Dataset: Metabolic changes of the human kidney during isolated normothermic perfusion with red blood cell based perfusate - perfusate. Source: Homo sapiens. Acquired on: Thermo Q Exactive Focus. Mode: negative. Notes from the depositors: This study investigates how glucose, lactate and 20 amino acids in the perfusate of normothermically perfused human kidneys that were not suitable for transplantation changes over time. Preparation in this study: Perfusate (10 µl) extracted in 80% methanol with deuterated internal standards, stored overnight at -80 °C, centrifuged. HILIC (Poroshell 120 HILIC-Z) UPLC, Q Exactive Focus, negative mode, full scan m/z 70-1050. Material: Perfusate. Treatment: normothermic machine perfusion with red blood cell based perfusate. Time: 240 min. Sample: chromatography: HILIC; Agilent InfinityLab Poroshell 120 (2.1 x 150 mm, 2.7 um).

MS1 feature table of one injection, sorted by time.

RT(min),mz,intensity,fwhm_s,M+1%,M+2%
14.59,272.887,2.2e5,288,-,-
14.60,196.903,3.0e4,6,-,-
14.61,115.007,2.0e5,2,-,-
14.63,175.020,1.8e5,2,-,-
14.63,119.070,4.6e4,4,-,-
14.63,76.979,2.9e4,6,-,-
14.64,78.958,2.2e5,2,-,-
14.64,119.001,5.1e4,4,-,-
14.66,115.007,2.2e5,8,-,-
14.66,78.958,2.0e5,4,-,-
14.67,140.986,7.8e4,37,-,-
14.69,96.977,7.9e4,9,-,-
14.69,76.970,6.0e4,7,-,-
14.69,228.009,3.1e4,4,-,-
14.69,88.988,1.7e5,17,-,-
14.69,78.959,1.6e5,2,-,-
14.69,174.908,3.4e4,4,-,-
14.70,85.029,6.0e4,63,-,-
14.71,175.005,3.9e4,6,-,-
14.72,118.999,5.1e4,9,-,-
14.72,174.906,3.3e4,4,-,-
14.73,174.894,2.0e5,2,-,-
14.75,175.018,2.0e5,4,-,-
14.76,119.069,5.0e4,4,-,-
14.77,78.959,1.4e5,5,-,-
14.77,125.900,4.5e4,8,-,-
14.78,80.975,1.4e5,111,-,-
14.78,130.060,3.1e4,4,-,-
14.80,196.903,3.2e4,9,-,-
14.80,115.007,2.1e5,10,-,-
14.80,119.000,5.0e4,4,-,-
14.81,174.894,2.0e5,4,-,-
14.81,216.853,1.9e5,2,-,-
14.81,294.831,5.8e4,2,-,-
14.82,217.853,5.3e4,2,-,-
14.82,174.907,3.8e4,5,-,-
14.83,156.894,3.3e4,5,-,-
14.83,78.958,2.0e5,13,-,-
14.85,111.009,5.9e4,29,-,-
14.86,78.958,1.4e5,4,-,-
14.86,119.000,5.3e4,10,-,-
14.86,76.970,6.0e4,5,-,-
14.87,175.019,1.9e5,6,-,-
14.88,156.893,2.8e4,14,-,-
14.88,78.959,1.9e5,3,-,-
14.88,294.831,6.3e4,6,29,-
14.88,217.853,5.8e4,5,-,-
14.88,84.009,4.9e4,28,-,-
14.89,119.070,5.0e4,7,-,-
14.92,174.899,5.9e4,12,-,-
14.93,175.005,4.5e4,7,-,-
14.93,196.903,2.9e4,6,-,-
14.96,78.958,1.2e5,2,-,-
14.96,115.007,2.1e5,5,-,-
14.96,174.895,2.0e5,11,-,-
14.97,125.900,4.5e4,12,-,-
14.97,118.999,4.5e4,5,-,-
14.97,174.899,4.2e4,5,-,-
14.98,174.907,4.1e4,11,-,-
14.98,123.022,8.5e4,332,-,-
14.99,228.009,3.0e4,7,-,-
14.99,196.903,2.9e4,4,-,-
15.00,130.060,3.0e4,11,-,-
15.01,125.900,3.9e4,2,-,-
15.02,78.958,2.0e5,8,-,-
15.03,76.970,6.1e4,3,-,-
15.04,174.895,1.9e5,5,-,-
15.04,78.958,1.0e5,2,-,-
15.06,174.908,3.3e4,2,-,-
15.06,79.956,2.8e4,15,-,-
15.07,196.903,3.9e4,5,-,-
15.08,175.018,1.9e5,5,-,-
15.08,119.069,5.3e4,8,-,-
15.10,76.970,4.8e4,1,-,-
15.10,125.900,4.2e4,29,-,-
15.12,78.958,1.6e5,2,-,-
15.12,113.024,3.1e4,17,-,-
15.13,196.903,3.7e4,3,-,-
15.14,76.970,5.7e4,5,-,-
15.14,111.008,5.4e4,3,-,-
15.14,175.020,1.7e5,2,-,-
15.15,131.071,4.7e4,280,-,-
15.16,98.967,4.5e4,79,-,-
15.16,118.999,4.3e4,2,-,-
15.16,174.907,3.5e4,4,-,-
15.17,78.958,1.9e5,9,-,-
15.18,217.853,6.8e4,10,-,-
15.19,175.005,3.5e4,16,-,-
15.20,119.000,5.0e4,6,-,-
15.20,151.061,3.7e4,28,-,-
15.21,294.831,8.2e4,9,-,-
15.21,196.903,4.2e4,5,-,-
15.21,76.970,5.2e4,2,-,-
15.21,214.859,3.5e4,9,-,-
15.22,156.895,3.4e4,25,-,-
15.23,78.958,2.0e5,11,-,-
15.23,87.045,4.0e4,68,-,-
15.24,196.903,3.1e4,3,-,-
15.29,76.970,6.1e4,5,-,-
15.29,196.903,3.5e4,3,-,-
